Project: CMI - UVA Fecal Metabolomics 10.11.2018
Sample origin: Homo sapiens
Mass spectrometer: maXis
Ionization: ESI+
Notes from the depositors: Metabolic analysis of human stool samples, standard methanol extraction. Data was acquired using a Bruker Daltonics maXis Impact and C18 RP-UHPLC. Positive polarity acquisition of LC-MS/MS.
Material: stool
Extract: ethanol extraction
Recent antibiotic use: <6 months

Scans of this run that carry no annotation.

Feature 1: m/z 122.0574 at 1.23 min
122.0589:100 104.0593:4 84.9566:13 78.0436:6

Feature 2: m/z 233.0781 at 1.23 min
233.0769:100 215.1443:7 199.0880:6 187.9979:8 181.0343:11 176.9721:6 163.0285:10 162.9666:6 144.9544:7 143.9923:9 109.0968:7 84.9588:16 84.0811:7 77.0359:6

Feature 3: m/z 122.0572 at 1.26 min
122.0560:100 105.0687:11 105.0429:5 99.0883:5 90.9465:6 89.9416:5 84.9579:8 79.0739:6 79.0550:14

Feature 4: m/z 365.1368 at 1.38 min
365.1358:100 338.8993:8 319.1928:7 319.0479:10 293.1524:7 293.1003:7 265.0236:7 243.0961:12 238.1413:7 233.0771:8 216.0854:7 215.0164:7 140.0674:10 90.9455:7

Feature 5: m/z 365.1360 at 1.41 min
365.1392:100 323.2327:7 302.9603:7 281.1462:21 254.9568:7 249.0620:8 245.0978:6 243.0908:11 231.0167:7 177.0419:7 160.9901:7 145.0569:9 129.1021:7 116.9870:7

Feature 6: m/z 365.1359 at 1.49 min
365.1366:100 307.1426:5 304.0857:5 298.8847:5 243.0950:6 216.9710:5 188.0936:6 183.9364:7 179.0776:5 168.0687:5 154.0548:5 153.0607:5 121.0644:11 86.0971:7

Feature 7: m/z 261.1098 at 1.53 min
219.0606:68 214.0406:73 208.0984:75 201.1823:68 200.9905:84 197.8980:68 186.9697:84 179.0105:84 174.9937:82 167.9929:80 167.0577:82 162.8787:68 100.0754:100 84.0813:75

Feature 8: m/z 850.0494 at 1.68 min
850.0420:14 808.9949:19 808.0024:100 675.9839:8 583.9658:6 489.1725:5 437.9357:6 339.9425:6 248.9188:7 245.9388:10 243.9424:6 232.9138:7 210.0485:6 165.9428:6

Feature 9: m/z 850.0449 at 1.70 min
850.0476:10 808.9977:18 808.0001:100 675.9734:15 655.9700:10 583.9773:8 563.9790:7 451.9576:5 431.9403:5 319.9322:8 259.9554:5 245.9317:5 233.0758:5 185.9505:6

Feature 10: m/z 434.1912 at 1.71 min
434.1889:100 350.1654:8 337.1043:12 272.1458:10 267.1881:7 204.0653:7 201.0707:18 176.9397:8 173.0736:13 160.9900:7 153.1022:9 113.9608:8 112.1059:8 84.0820:9

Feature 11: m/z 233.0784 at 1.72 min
233.0795:100 217.0932:11 214.1052:25 209.0090:9 197.1063:9 193.0117:10 179.0232:11 144.9549:10 144.9418:8 143.0030:10 125.9867:20 112.9938:11 105.0325:9 84.9594:25

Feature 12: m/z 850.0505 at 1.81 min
850.0558:14 809.0054:29 807.9989:100 687.7919:7 675.9777:22 563.9673:8 543.9585:11 503.8398:7 424.0472:7 246.9178:9 245.9335:10 228.9197:8 227.9252:12 194.0009:7

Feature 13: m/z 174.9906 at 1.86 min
165.0035:10 157.0439:8 156.9687:8 142.0172:8 139.0753:8 133.0135:9 132.9904:11 132.9595:10 106.9913:10 100.9915:15 98.9751:12 97.0653:9 84.9589:100 81.0717:10

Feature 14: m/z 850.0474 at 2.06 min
810.0190:7 809.0035:12 807.9985:100 807.9292:10 655.9673:11 563.9609:8 461.8887:7 431.9540:7 359.9525:7 248.9166:13 245.9410:10 227.9288:7 212.9130:8 149.9452:7

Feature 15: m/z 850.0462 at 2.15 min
850.0427:9 809.0165:17 808.0046:100 675.9822:20 656.0026:5 639.4587:5 543.9791:7 403.7355:7 365.1497:6 359.9418:8 245.9368:5 243.9436:8 232.9207:6 228.9083:5

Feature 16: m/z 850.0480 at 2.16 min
850.0459:17 809.0029:16 807.9923:100 583.9769:6 543.9563:10 503.3490:4 335.9478:5 245.9374:6 243.9349:8 227.9259:10 212.9126:6 210.9169:7 192.9695:5 164.9558:6

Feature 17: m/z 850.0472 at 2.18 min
850.0515:8 808.9976:9 807.9995:100 807.9305:5 676.9752:9 675.9835:15 471.9570:7 266.9283:5 247.9310:8 245.9374:7 232.9245:9 228.9110:11 227.9296:5 167.9397:6

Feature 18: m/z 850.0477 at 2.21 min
850.0521:11 809.0032:11 807.9977:100 675.9882:7 446.2927:8 359.9462:8 289.9486:9 248.9120:9 245.9337:13 234.9677:9 228.9148:9 227.9254:14 173.9946:6 161.0305:9

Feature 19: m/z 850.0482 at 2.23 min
809.0045:11 808.0029:100 675.9847:16 655.9777:8 563.9558:12 543.9443:9 451.9403:8 317.9379:9 247.9351:8 245.9346:17 227.9237:13 165.9418:9 164.9604:13 125.9893:9

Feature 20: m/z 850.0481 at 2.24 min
850.0436:18 809.0066:34 808.0036:100 675.9807:29 655.9646:11 543.9543:10 523.9551:14 460.9451:10 357.9505:8 243.9421:10 227.9220:16 212.9187:10 175.9908:11 167.9409:11

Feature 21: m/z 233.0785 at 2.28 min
233.0794:100 216.1598:9 214.1121:19 204.9424:17 196.0890:9 181.0424:15 163.0205:15 162.0023:11 145.0190:17 143.9944:14 125.9850:10 113.9636:17 113.0140:11 84.9594:37

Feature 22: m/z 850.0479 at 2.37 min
850.0497:17 809.0030:18 808.0029:100 807.9280:6 563.9636:5 543.9617:7 530.9276:6 249.9070:5 245.9342:9 243.9424:7 237.9735:6 233.0862:8 228.9116:5 167.9402:5

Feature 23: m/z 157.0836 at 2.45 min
157.0830:100 146.0380:20 141.0916:9 141.0709:14 139.9995:16 139.0798:15 131.8685:17 130.9974:12 120.0203:38 118.1360:15 111.9666:13 111.0428:16 106.9983:15 84.0799:5

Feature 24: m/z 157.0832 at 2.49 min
157.0839:100 153.1706:4 147.0308:6 145.9882:5 145.0303:8 142.9986:4 132.0824:4 130.0693:25 125.0015:10 117.0555:4 116.9764:7 105.0188:9 84.9571:5 84.0794:7

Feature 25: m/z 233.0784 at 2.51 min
233.0790:100 214.1022:14 209.1205:18 205.0360:20 200.0909:18 196.1091:18 169.0135:14 162.0684:19 153.0186:14 120.0833:15 102.9726:14 98.0778:16 86.0983:36 84.9597:22

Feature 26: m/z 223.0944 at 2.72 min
223.0948:100 207.1494:4 206.1154:3 189.0957:3 181.1334:2 163.0875:2 146.0950:3 144.1300:3 140.0851:3 136.1120:3 124.0375:3 110.0587:3 95.0837:2 86.0954:3

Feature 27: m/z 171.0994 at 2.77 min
171.0992:100 156.0729:13 154.9642:7 153.0346:9 148.0583:7 147.0640:12 144.0840:12 142.0579:7 129.0582:7 111.0801:9 107.0869:11 100.9915:6 97.0628:9 95.0867:10

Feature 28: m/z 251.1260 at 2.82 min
251.1259:100 234.1454:11 232.1297:23 214.1145:10 206.0935:10 202.1164:10 177.1414:20 148.1138:12 135.1023:10 133.1004:12 111.1003:9 86.0953:25 84.0814:13 81.0676:11

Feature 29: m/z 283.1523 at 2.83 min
283.1520:31 281.1370:6 265.1422:7 240.1611:11 172.0608:100 154.0503:5 144.0659:28 128.0697:6 126.0554:10 80.0483:3

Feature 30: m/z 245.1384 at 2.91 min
245.1394:100 227.1274:25 209.1516:9 189.1120:87 171.1010:32 143.1079:9 126.1018:10 125.0959:70 123.0793:8 107.0851:13 98.1036:7 97.1009:68 83.0849:30 79.0536:10

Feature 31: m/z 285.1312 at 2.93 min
285.1298:100 283.1999:11 283.1591:9 270.1681:7 265.1890:8 252.1703:11 183.0982:7 172.0592:7 164.1074:8 137.0974:9 123.0432:7 95.0843:8 95.0480:10 83.0496:10

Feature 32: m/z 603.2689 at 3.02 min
433.1742:5 416.1682:20 415.1651:100 264.0825:4 263.0798:44 246.0721:5 245.0698:52 228.0614:4 227.0589:45 209.0482:18 191.0387:4 171.0324:6 165.0216:4 153.0219:8

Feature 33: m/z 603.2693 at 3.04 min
601.3786:7 601.3320:13 600.3577:8 433.1765:12 416.1691:22 415.1637:100 309.1734:7 307.1493:19 263.0795:67 245.0683:43 227.0589:40 209.0475:13 183.0344:8 151.0383:9

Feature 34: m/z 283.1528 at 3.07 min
283.1508:100 281.2174:6 251.1250:9 212.1243:6 181.1154:6 162.0987:7 153.0920:6 149.0958:6 139.0764:7 123.0760:6 107.0474:8 97.0629:7 95.0500:7 84.0792:6

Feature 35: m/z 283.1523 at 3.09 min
283.1519:100 281.2187:9 281.1682:9 264.1593:13 223.1505:8 209.1321:9 207.1036:9 194.1526:10 151.1151:14 125.0956:19 123.0829:9 111.0792:9 107.0501:14 82.0668:11

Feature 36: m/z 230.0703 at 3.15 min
230.0667:25 225.0636:23 215.0228:23 207.0573:15 197.0114:39 179.0009:24 161.9988:7 160.9922:14 150.0633:35 149.0605:33 145.0142:8 106.0362:24 105.0326:100 77.0382:9

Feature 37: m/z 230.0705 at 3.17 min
218.0703:18 208.1404:19 177.1095:19 170.0289:16 160.9891:28 153.0968:20 150.0631:100 149.0590:73 145.1042:21 107.0891:22 106.0355:35 105.0339:56 105.0104:16 97.0654:17

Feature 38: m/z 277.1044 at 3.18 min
277.1063:100 258.1484:4 253.1122:4 189.1240:6 167.0739:4 163.0262:4 146.0953:4 137.0428:4 135.0941:5 130.0649:7 120.0802:5 109.0768:4 105.0344:5 95.0837:5

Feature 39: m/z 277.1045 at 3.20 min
277.1072:100 236.1844:9 188.0664:22 163.0928:9 160.1078:9 146.0920:9 137.0447:10 133.1007:13 121.0901:10 109.0665:12 105.0688:19 105.0341:15 95.0840:17 85.0632:18

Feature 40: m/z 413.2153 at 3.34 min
413.2149:100 411.2728:12 411.2331:14 395.2277:7 377.1920:10 313.1278:9 209.1168:8 153.0887:10 139.0824:7 126.0903:7 91.0539:9 86.0964:9 81.0690:7 79.0542:7

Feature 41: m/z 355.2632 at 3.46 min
355.2648:100 353.2415:23 337.2555:21 213.1642:29 180.1409:18 171.1095:17 159.1153:27 157.1011:19 147.1207:31 143.0712:18 107.0855:25 95.0838:30 85.0656:18 81.0704:25

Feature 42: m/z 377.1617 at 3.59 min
313.0943:3 295.0860:4 277.0735:3 259.1043:5 258.1015:100 215.0222:9 206.0884:7 197.0819:8 197.0108:13 179.0013:11 160.9910:11 105.0327:7

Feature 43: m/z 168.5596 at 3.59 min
166.0560:8 165.0437:6 157.0529:8 151.0972:4 151.0281:5 146.9704:4 141.0945:4 116.9854:4 115.0078:5 112.9903:23 105.0327:100 97.9958:4 84.9594:4 77.0378:9

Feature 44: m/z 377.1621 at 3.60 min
259.1047:8 258.1015:100 215.0227:4 206.0894:6 197.0828:15 197.0131:8 179.0018:7 160.9910:7 105.0329:5

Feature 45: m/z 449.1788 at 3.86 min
449.1808:100 447.2548:9 430.2493:8 429.2471:17 245.1349:8 227.1303:6 148.1139:6 147.0804:7 139.1136:6 137.0482:8 133.1019:8 95.0842:9 83.0861:9 79.0546:6

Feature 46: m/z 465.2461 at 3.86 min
465.2409:100 463.3448:11 463.3086:23 462.3208:18 446.2485:11 429.2365:13 285.1860:19 271.1283:11 249.1122:14 237.1164:12 208.1342:12 194.9752:10 169.1229:13 149.1335:12

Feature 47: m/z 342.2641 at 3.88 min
342.2653:100 283.1947:21 183.1442:5 181.1598:10 171.0940:5 163.0745:18 144.1008:8 135.0789:6 121.1022:8 107.0908:4 105.0331:30 95.0860:5 85.0275:79 83.0851:6

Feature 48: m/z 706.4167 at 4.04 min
706.4181:100 703.4282:6 703.3758:6 455.2363:11 409.1646:6 310.1770:7 290.1514:6 241.1374:6 227.0632:6 217.1350:7 155.0802:8 146.0629:8 136.0780:7 84.0810:15

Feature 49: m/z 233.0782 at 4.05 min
233.0794:100 222.0670:5 217.2299:7 191.0296:6 162.1047:6 153.0244:6 143.0024:6 121.1003:11 116.9898:5 108.0602:5 98.9741:6 98.0670:8 97.1030:7 82.0728:6

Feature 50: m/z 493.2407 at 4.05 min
493.2442:100 491.3263:5 491.2687:10 491.2189:6 366.7137:5 280.1481:5 235.1340:4 223.0632:5 215.0618:5 180.0958:4 169.1178:4 165.0909:5 105.0682:5 97.0659:5

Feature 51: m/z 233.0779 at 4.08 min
233.0811:100 222.0800:18 205.0365:11 200.0641:27 197.0529:10 173.0838:10 171.0479:71 149.0570:15 149.0375:11 138.0589:11 121.0635:25 105.0323:12 98.9735:16 77.0427:11

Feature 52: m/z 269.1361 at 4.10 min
269.1377:100 267.1523:2 251.1903:1 250.1829:1 242.2178:1 223.1454:1 176.0210:1 168.9926:1 163.1526:1 131.9705:1 109.0985:2 104.0734:2 97.0645:1 96.0831:1

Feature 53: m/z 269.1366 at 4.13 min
269.1372:100 267.1656:4 259.1593:3 256.1211:3 254.2469:7 222.1799:5 212.1436:4 201.0047:4 199.0591:3 193.0806:3 166.0721:5 149.0610:3 99.0801:6 95.0843:4

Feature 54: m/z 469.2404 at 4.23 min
469.2407:100 467.3370:4 466.3438:5 423.2571:4 413.7202:4 295.1534:7 269.1334:10 259.2036:5 239.1245:6 233.1557:5 193.1280:7 167.1048:5 125.0947:7 83.0831:4

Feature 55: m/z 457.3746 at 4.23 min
457.3743:100 424.3015:10 380.3096:8 308.6705:7 171.1154:11 164.1206:8 158.0901:16 121.1001:8 118.0860:8 116.0682:8 109.1025:14 85.0654:10 83.0503:11 81.0690:9

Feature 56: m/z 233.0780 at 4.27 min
233.0799:100 198.0898:10 191.1070:8 183.0863:10 171.0497:11 169.1180:9 167.1361:8 165.1332:10 145.0183:9 142.9688:9 133.0511:12 118.0624:9 106.0720:9 105.0346:12

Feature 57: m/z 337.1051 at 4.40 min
337.1064:100 335.2212:16 291.1693:2 263.2068:1 237.1322:1 209.2000:1 206.1562:1 189.1138:1 179.0089:1 176.0640:2 139.1129:2 121.0640:2 102.0636:1 79.0519:2

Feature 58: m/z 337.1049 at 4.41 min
337.1061:100 335.2202:21 319.2372:2 313.0598:1 296.1346:1 292.1590:1 273.1555:2 258.1851:1 229.1088:1 218.1049:1 191.0969:1 99.0810:2 93.0690:2 79.0536:1

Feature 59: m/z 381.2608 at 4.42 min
381.2603:100 379.2361:8 332.1367:7 303.2343:5 288.1433:5 261.1851:6 259.1618:6 197.0803:7 182.0639:5 177.0907:7 165.1470:6 133.1044:5 125.0518:7 109.1040:8

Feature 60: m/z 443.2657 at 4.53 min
443.2638:100 249.1916:21 249.1551:22 243.1672:23 233.0742:28 227.1271:42 207.1151:28 201.1482:25 163.1252:22 125.1000:37 121.0645:28 97.0983:33 85.0307:50 83.0864:31
